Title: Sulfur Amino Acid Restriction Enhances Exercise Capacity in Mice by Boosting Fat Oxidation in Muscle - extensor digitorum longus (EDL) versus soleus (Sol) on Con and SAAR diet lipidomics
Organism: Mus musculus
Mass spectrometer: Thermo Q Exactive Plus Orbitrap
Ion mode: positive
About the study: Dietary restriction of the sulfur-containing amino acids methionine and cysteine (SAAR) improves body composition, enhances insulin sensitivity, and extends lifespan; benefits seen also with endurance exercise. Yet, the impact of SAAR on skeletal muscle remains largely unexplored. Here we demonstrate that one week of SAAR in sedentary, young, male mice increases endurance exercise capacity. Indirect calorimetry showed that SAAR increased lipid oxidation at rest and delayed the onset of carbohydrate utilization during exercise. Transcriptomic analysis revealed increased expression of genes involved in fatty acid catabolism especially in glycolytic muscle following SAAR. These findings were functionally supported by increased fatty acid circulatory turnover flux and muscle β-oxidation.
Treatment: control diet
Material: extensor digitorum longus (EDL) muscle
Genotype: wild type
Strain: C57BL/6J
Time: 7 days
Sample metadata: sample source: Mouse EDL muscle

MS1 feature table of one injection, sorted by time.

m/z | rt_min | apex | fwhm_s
568.478 | 10.07 | 5.6e5 | 10
854.554 | 10.07 | 5.3e5 | 34
702.215 | 10.07 | 4.5e5 | 8
476.394 | 10.07 | 4.1e5 | 15
811.702 | 10.07 | 4.0e5 | 14
422.383 | 10.07 | 3.4e5 | 10
874.759 | 10.07 | 3.4e5 | 18
493.415 | 10.07 | 2.2e5 | 15
790.702 | 10.09 | 1.8e6 | 14
718.644 | 10.09 | 1.3e6 | 12
760.692 | 10.09 | 1.3e6 | 15
846.728 | 10.09 | 9.5e5 | 20
860.744 | 10.09 | 8.0e5 | 20
406.310 | 10.09 | 6.7e5 | 14
832.713 | 10.09 | 4.9e5 | 15
701.030 | 10.09 | 4.2e5 | 11
610.488 | 10.09 | 4.2e5 | 13
297.221 | 10.09 | 3.0e5 | 11
379.393 | 10.09 | 2.7e5 | 11
732.660 | 10.11 | 6.8e5 | 15
698.542 | 10.11 | 4.3e5 | 10
327.289 | 10.11 | 3.6e5 | 32
834.729 | 10.11 | 3.6e5 | 14
810.527 | 10.11 | 2.2e5 | 21
345.279 | 10.11 | 2.2e5 | 145
804.746 | 10.14 | 5.4e5 | 18
702.205 | 10.14 | 3.0e5 | 11
552.402 | 10.16 | 1.5e6 | 10
310.154 | 10.16 | 1.0e6 | 11
948.718 | 10.16 | 5.5e5 | 10
477.384 | 10.16 | 4.9e5 | 10
491.399 | 10.16 | 4.4e5 | 25
701.020 | 10.16 | 3.3e5 | 14
790.509 | 10.16 | 3.2e5 | 10
503.399 | 10.16 | 2.4e5 | 11
404.294 | 10.18 | 2.1e6 | 10
804.488 | 10.18 | 5.4e5 | 10
310.310 | 10.18 | 5.4e5 | 10
463.414 | 10.18 | 5.3e5 | 31
408.308 | 10.21 | 8.5e5 | 10
473.431 | 10.21 | 3.0e5 | 7
325.310 | 10.23 | 1.9e6 | 13
365.302 | 10.23 | 1.7e6 | 10
485.431 | 10.23 | 9.6e5 | 10
654.515 | 10.23 | 6.3e5 | 10
524.452 | 10.23 | 4.3e5 | 10
431.384 | 10.23 | 4.2e5 | 8
459.415 | 10.23 | 3.5e5 | 8
442.425 | 10.23 | 3.2e5 | 13
378.357 | 10.23 | 2.2e5 | 8
367.356 | 10.25 | 6.7e5 | 13
904.692 | 10.25 | 6.5e5 | 10
361.331 | 10.25 | 3.9e5 | 10
566.462 | 10.25 | 3.5e5 | 11
332.294 | 10.28 | 1.9e6 | 8
546.370 | 10.28 | 1.8e6 | 10
417.370 | 10.28 | 1.4e6 | 8
532.355 | 10.28 | 1.2e6 | 10
560.386 | 10.28 | 8.8e5 | 10
468.477 | 10.28 | 8.7e5 | 8
482.493 | 10.28 | 5.7e5 | 10
788.543 | 10.28 | 5.5e5 | 18
576.381 | 10.28 | 4.3e5 | 8
558.370 | 10.28 | 3.4e5 | 8
679.635 | 10.28 | 3.2e5 | 11
494.493 | 10.30 | 1.2e6 | 10
270.279 | 10.30 | 7.8e5 | 8
440.446 | 10.30 | 7.1e5 | 10
407.388 | 10.30 | 5.9e5 | 11
524.504 | 10.30 | 3.6e5 | 14
425.398 | 10.30 | 3.2e5 | 10
447.380 | 10.32 | 8.5e5 | 10
846.548 | 10.32 | 8.1e5 | 22
564.535 | 10.32 | 4.3e5 | 17
328.321 | 10.35 | 1.5e6 | 10
482.457 | 10.35 | 1.3e6 | 16
860.666 | 10.35 | 8.2e5 | 10
364.214 | 10.35 | 7.6e5 | 11
898.580 | 10.35 | 3.8e5 | 32
836.543 | 10.35 | 3.5e5 | 30
465.430 | 10.37 | 2.1e6 | 16
699.604 | 10.37 | 1.3e6 | 11
552.535 | 10.37 | 1.1e6 | 14
538.519 | 10.37 | 9.1e5 | 17
566.550 | 10.37 | 4.3e5 | 18
798.708 | 10.37 | 2.9e5 | 13
418.310 | 10.39 | 1.7e6 | 13
764.543 | 10.39 | 6.2e5 | 23
610.489 | 10.39 | 6.0e5 | 10
505.415 | 10.39 | 5.1e5 | 14
480.426 | 10.39 | 3.9e5 | 10
495.440 | 10.39 | 2.5e5 | 17
411.419 | 10.39 | 2.2e5 | 8
798.528 | 10.39 | 2.2e5 | 21
517.415 | 10.39 | 2.1e5 | 13
382.310 | 10.42 | 5.5e5 | 10
370.331 | 10.42 | 3.0e5 | 10
816.640 | 10.44 | 9.8e5 | 10
428.337 | 10.44 | 9.2e5 | 11
361.310 | 10.44 | 7.3e5 | 85
346.274 | 10.44 | 7.2e5 | 8
351.229 | 10.44 | 4.7e5 | 8
411.310 | 10.44 | 4.5e5 | 16
433.292 | 10.44 | 3.7e5 | 11
676.303 | 10.44 | 3.7e5 | 36
359.294 | 10.44 | 3.2e5 | 131
352.321 | 10.44 | 2.3e5 | 11
557.339 | 10.47 | 6.1e5 | 10
425.341 | 10.47 | 4.1e5 | 76
715.634 | 10.47 | 3.8e5 | 11
994.589 | 10.47 | 3.1e5 | 10
300.289 | 10.47 | 2.6e5 | 10
448.414 | 10.47 | 2.3e5 | 67
317.305 | 10.47 | 2.2e5 | 8
305.245 | 10.49 | 1.1e6 | 8
856.533 | 10.49 | 7.5e5 | 30
622.577 | 10.49 | 2.7e5 | 27
261.221 | 10.49 | 2.4e5 | 11
373.310 | 10.51 | 1.1e6 | 73
674.287 | 10.51 | 1.1e6 | 10
838.523 | 10.51 | 2.4e5 | 27
285.221 | 10.54 | 1.4e6 | 11
702.213 | 10.54 | 1.3e6 | 8
566.463 | 10.54 | 6.7e5 | 10
568.191 | 10.54 | 3.9e5 | 8
485.431 | 10.56 | 1.3e6 | 10
431.384 | 10.56 | 6.6e5 | 10
408.308 | 10.56 | 6.2e5 | 8
346.295 | 10.56 | 5.3e5 | 8
459.415 | 10.56 | 4.6e5 | 8
351.250 | 10.56 | 3.2e5 | 8
473.431 | 10.56 | 3.0e5 | 8
383.243 | 10.58 | 1.1e6 | 8
772.614 | 10.58 | 1.0e6 | 10
709.681 | 10.58 | 9.8e5 | 11
405.225 | 10.58 | 8.0e5 | 8
407.279 | 10.58 | 7.4e5 | 10
365.232 | 10.58 | 7.3e5 | 10
306.276 | 10.58 | 2.6e5 | 10
820.520 | 10.61 | 5.4e5 | 10
540.499 | 10.61 | 5.2e5 | 23
396.326 | 10.61 | 3.9e5 | 14
523.472 | 10.61 | 2.8e5 | 20
409.404 | 10.61 | 2.4e5 | 13
424.238 | 10.61 | 2.4e5 | 10
779.470 | 10.63 | 6.7e5 | 10
341.160 | 10.63 | 4.4e5 | 10
259.169 | 10.63 | 2.7e5 | 15
688.500 | 10.63 | 2.2e5 | 11
828.755 | 10.65 | 9.0e5 | 11
692.298 | 10.65 | 5.4e5 | 22
816.755 | 10.65 | 4.8e5 | 11
327.229 | 10.65 | 3.0e5 | 21
787.703 | 10.65 | 2.6e5 | 13
473.281 | 10.68 | 1.6e6 | 10
560.386 | 10.68 | 8.0e5 | 10
546.371 | 10.68 | 6.2e5 | 8
751.632 | 10.68 | 6.2e5 | 11
477.466 | 10.68 | 5.1e5 | 10
574.402 | 10.68 | 3.7e5 | 7
590.397 | 10.68 | 2.7e5 | 8
395.388 | 10.70 | 1.7e6 | 10
728.588 | 10.70 | 1.1e6 | 10
522.437 | 10.70 | 5.5e5 | 10
313.216 | 10.70 | 3.6e5 | 8
572.386 | 10.70 | 2.6e5 | 8
862.559 | 10.70 | 2.2e5 | 24
701.205 | 10.72 | 7.5e5 | 13
500.431 | 10.72 | 6.6e5 | 15
411.383 | 10.72 | 4.2e5 | 11
703.200 | 10.72 | 4.0e5 | 14
723.186 | 10.72 | 2.2e5 | 13
982.625 | 10.75 | 5.2e5 | 14
582.509 | 10.75 | 2.4e5 | 52
367.336 | 10.75 | 2.4e5 | 13
298.310 | 10.77 | 4.8e5 | 10
800.495 | 10.77 | 2.2e5 | 11
510.488 | 10.79 | 4.6e5 | 35
349.211 | 10.82 | 2.4e5 | 13
398.326 | 10.82 | 2.2e5 | 8
547.403 | 10.84 | 1.2e6 | 10
561.418 | 10.84 | 1.2e6 | 8
684.562 | 10.84 | 1.0e6 | 11
363.253 | 10.84 | 1.0e6 | 22
346.310 | 10.84 | 4.6e5 | 11
591.429 | 10.84 | 4.3e5 | 8
774.565 | 10.84 | 3.8e5 | 22
575.434 | 10.84 | 3.6e5 | 10
462.358 | 10.84 | 3.5e5 | 15
996.605 | 10.84 | 2.8e5 | 13
493.461 | 10.84 | 2.6e5 | 29
573.418 | 10.86 | 1.9e6 | 10
385.234 | 10.86 | 9.3e5 | 7
570.382 | 10.86 | 6.0e5 | 10
519.371 | 10.86 | 5.4e5 | 10
556.366 | 10.86 | 4.9e5 | 7
349.271 | 10.86 | 4.2e5 | 8
658.293 | 10.86 | 3.8e5 | 27
563.398 | 10.86 | 2.8e5 | 7
704.633 | 10.89 | 1.8e6 | 11
423.323 | 10.89 | 1.6e6 | 7
416.337 | 10.89 | 8.2e5 | 8
421.292 | 10.89 | 7.1e5 | 7
363.325 | 10.89 | 5.7e5 | 76
395.292 | 10.89 | 5.7e5 | 10
339.325 | 10.89 | 5.2e5 | 56
255.210 | 10.89 | 5.0e5 | 17
399.323 | 10.89 | 4.5e5 | 10
407.293 | 10.89 | 3.8e5 | 10
478.410 | 10.89 | 3.8e5 | 8
293.208 | 10.89 | 3.7e5 | 10
532.366 | 10.89 | 3.7e5 | 8
417.297 | 10.89 | 3.6e5 | 7
718.617 | 10.89 | 3.6e5 | 17
714.279 | 10.89 | 3.6e5 | 8
483.366 | 10.89 | 3.5e5 | 8
321.240 | 10.89 | 3.3e5 | 10
545.454 | 10.89 | 3.0e5 | 10
455.352 | 10.89 | 2.9e5 | 62
456.347 | 10.89 | 2.9e5 | 8
423.308 | 10.89 | 2.9e5 | 7
698.286 | 10.89 | 2.8e5 | 10
395.315 | 10.89 | 2.7e5 | 13
721.585 | 10.89 | 2.6e5 | 13
339.268 | 10.89 | 2.4e5 | 28
483.380 | 10.89 | 2.3e5 | 6
449.340 | 10.89 | 2.2e5 | 7
375.325 | 10.91 | 1.6e6 | 73
377.341 | 10.91 | 1.1e6 | 73
423.214 | 10.91 | 8.5e5 | 11
674.288 | 10.91 | 8.2e5 | 34
360.323 | 10.91 | 7.5e5 | 8
397.307 | 10.91 | 7.5e5 | 10
413.266 | 10.91 | 7.4e5 | 11
353.341 | 10.91 | 6.8e5 | 36
533.885 | 10.91 | 6.6e5 | 7
613.365 | 10.91 | 6.5e5 | 10
468.228 | 10.91 | 6.1e5 | 8
593.942 | 10.91 | 6.1e5 | 7
311.234 | 10.91 | 6.1e5 | 8
393.297 | 10.91 | 5.8e5 | 7
363.156 | 10.91 | 5.7e5 | 10
794.155 | 10.91 | 5.5e5 | 8
365.302 | 10.91 | 5.3e5 | 14
405.333 | 10.91 | 5.2e5 | 8
331.299 | 10.91 | 5.1e5 | 79
301.211 | 10.91 | 4.8e5 | 8
593.906 | 10.91 | 4.6e5 | 6
365.266 | 10.91 | 4.2e5 | 7
407.313 | 10.91 | 3.7e5 | 10
441.224 | 10.91 | 3.3e5 | 132
329.283 | 10.91 | 3.2e5 | 60
266.172 | 10.91 | 3.1e5 | 10
371.294 | 10.91 | 3.0e5 | 136
707.605 | 10.91 | 3.0e5 | 8
471.214 | 10.91 | 2.9e5 | 10
317.284 | 10.91 | 2.8e5 | 59
433.292 | 10.91 | 2.8e5 | 10
371.315 | 10.91 | 2.6e5 | 13
734.097 | 10.91 | 2.5e5 | 10
696.270 | 10.91 | 2.3e5 | 13
385.307 | 10.91 | 2.3e5 | 14
423.383 | 10.91 | 2.3e5 | 58
360.293 | 10.91 | 2.2e5 | 11
391.318 | 10.91 | 2.2e5 | 14
315.232 | 10.93 | 1.4e6 | 10
406.310 | 10.93 | 7.8e5 | 8
443.220 | 10.93 | 7.0e5 | 10
483.272 | 10.93 | 6.3e5 | 14
475.412 | 10.93 | 4.6e5 | 8
980.610 | 10.93 | 3.1e5 | 15
457.367 | 10.93 | 2.8e5 | 65
435.308 | 10.93 | 2.6e5 | 7
776.581 | 10.93 | 2.6e5 | 10
964.615 | 10.96 | 2.0e6 | 8
969.570 | 10.96 | 7.2e5 | 7
273.257 | 10.96 | 4.0e5 | 11
522.488 | 10.96 | 2.3e5 | 21
640.536 | 10.98 | 9.5e5 | 10
457.286 | 10.98 | 7.0e5 | 10
305.247 | 10.98 | 3.4e5 | 45
423.419 | 11.00 | 9.0e5 | 13
526.483 | 11.00 | 5.9e5 | 20
375.181 | 11.00 | 4.8e5 | 11
844.546 | 11.00 | 3.5e5 | 15
440.446 | 11.00 | 3.4e5 | 13
402.321 | 11.00 | 3.1e5 | 10
544.392 | 11.00 | 2.3e5 | 8
817.579 | 11.03 | 2.8e5 | 34
750.564 | 11.03 | 2.2e5 | 15
798.564 | 11.05 | 4.8e5 | 11
820.548 | 11.07 | 1.4e6 | 20
407.388 | 11.07 | 8.9e5 | 11
434.384 | 11.07 | 2.2e5 | 10
312.326 | 11.10 | 4.4e5 | 10
329.247 | 11.10 | 3.3e5 | 11
616.449 | 11.12 | 1.1e6 | 10
596.510 | 11.12 | 1.0e6 | 11
602.433 | 11.12 | 9.1e5 | 7
810.492 | 11.12 | 5.9e5 | 8
628.449 | 11.12 | 5.6e5 | 10
630.465 | 11.12 | 3.5e5 | 8
646.460 | 11.12 | 3.2e5 | 7
424.414 | 11.12 | 2.4e5 | 10
610.577 | 11.12 | 2.1e5 | 34
772.548 | 11.14 | 7.9e5 | 11
386.380 | 11.14 | 7.8e5 | 11
421.440 | 11.14 | 3.2e5 | 13
551.326 | 11.14 | 3.0e5 | 8
452.446 | 11.14 | 2.9e5 | 13
474.430 | 11.14 | 2.8e5 | 62
333.315 | 11.14 | 2.3e5 | 84
336.326 | 11.17 | 1.8e6 | 10
537.879 | 11.17 | 1.5e6 | 17
597.937 | 11.17 | 1.2e6 | 16
343.299 | 11.17 | 5.6e5 | 70
841.578 | 11.17 | 5.0e5 | 25
319.299 | 11.17 | 4.4e5 | 14
430.352 | 11.17 | 3.5e5 | 10
341.284 | 11.17 | 3.4e5 | 51
379.357 | 11.17 | 3.3e5 | 84
358.308 | 11.17 | 3.2e5 | 8
376.318 | 11.17 | 3.2e5 | 7
468.383 | 11.17 | 3.1e5 | 8
535.883 | 11.17 | 3.0e5 | 16
528.499 | 11.17 | 2.9e5 | 18
555.889 | 11.17 | 2.6e5 | 16
595.941 | 11.17 | 2.3e5 | 28
796.512 | 11.19 | 9.3e5 | 17
505.461 | 11.19 | 4.3e5 | 17
816.575 | 11.21 | 5.5e5 | 14
580.434 | 11.21 | 4.8e5 | 11
391.356 | 11.21 | 2.2e5 | 46
571.355 | 11.24 | 1.5e6 | 32
658.459 | 11.24 | 4.1e5 | 31
437.446 | 11.24 | 3.4e5 | 6
435.419 | 11.26 | 2.1e6 | 11
670.460 | 11.26 | 3.1e5 | 34
402.336 | 11.26 | 2.9e5 | 10
534.524 | 11.26 | 2.3e5 | 10
508.509 | 11.26 | 2.2e5 | 13
522.524 | 11.26 | 2.1e5 | 20
864.575 | 11.28 | 2.4e5 | 25
824.581 | 11.28 | 2.3e5 | 10
776.232 | 11.31 | 9.0e5 | 10
552.483 | 11.31 | 8.4e5 | 11
796.548 | 11.31 | 3.8e5 | 13
778.501 | 11.31 | 3.7e5 | 24
459.430 | 11.35 | 1.9e6 | 10
536.540 | 11.35 | 1.3e6 | 10
510.524 | 11.35 | 1.0e6 | 10
459.417 | 11.35 | 1.0e6 | 10
482.493 | 11.35 | 7.4e5 | 10
382.308 | 11.35 | 7.2e5 | 10
489.428 | 11.35 | 6.1e5 | 11
461.446 | 11.35 | 5.7e5 | 10
409.403 | 11.35 | 4.8e5 | 16
467.445 | 11.35 | 4.7e5 | 10
405.383 | 11.35 | 4.4e5 | 10
566.550 | 11.35 | 3.6e5 | 11
644.444 | 11.35 | 3.1e5 | 34
719.644 | 11.35 | 2.7e5 | 7
484.472 | 11.35 | 2.2e5 | 13
814.559 | 11.38 | 1.9e6 | 10
524.540 | 11.38 | 8.0e5 | 10
884.543 | 11.38 | 3.9e5 | 10
507.477 | 11.40 | 1.3e6 | 14
594.582 | 11.40 | 9.6e5 | 14
580.566 | 11.40 | 6.7e5 | 15
822.528 | 11.40 | 4.0e5 | 15
836.542 | 11.40 | 3.9e5 | 11
642.210 | 11.40 | 3.9e5 | 8
552.535 | 11.40 | 2.8e5 | 34
524.504 | 11.43 | 1.3e6 | 14
298.310 | 11.43 | 1.3e6 | 8
818.590 | 11.43 | 4.6e5 | 14
608.598 | 11.43 | 4.1e5 | 15
606.582 | 11.43 | 3.3e5 | 17
444.368 | 11.45 | 4.2e5 | 14
326.341 | 11.45 | 2.7e5 | 10
372.325 | 11.45 | 2.6e5 | 8
453.466 | 11.45 | 2.4e5 | 10
536.394 | 11.45 | 2.2e5 | 10
492.404 | 11.47 | 1.8e6 | 11
450.357 | 11.47 | 9.7e5 | 11
429.240 | 11.47 | 5.7e5 | 11
640.613 | 11.47 | 3.6e5 | 11
449.337 | 11.47 | 3.4e5 | 10
261.148 | 11.47 | 3.1e5 | 11
400.341 | 11.47 | 3.1e5 | 8
980.609 | 11.47 | 2.9e5 | 8
391.533 | 11.47 | 2.2e5 | 8
408.326 | 11.50 | 1.2e6 | 11
508.457 | 11.50 | 6.9e5 | 10
481.415 | 11.50 | 3.1e5 | 10
480.368 | 11.50 | 2.9e5 | 11
336.312 | 11.50 | 2.2e5 | 8
495.431 | 11.52 | 3.9e5 | 11
357.299 | 11.52 | 2.3e5 | 10
783.574 | 11.54 | 4.3e5 | 7
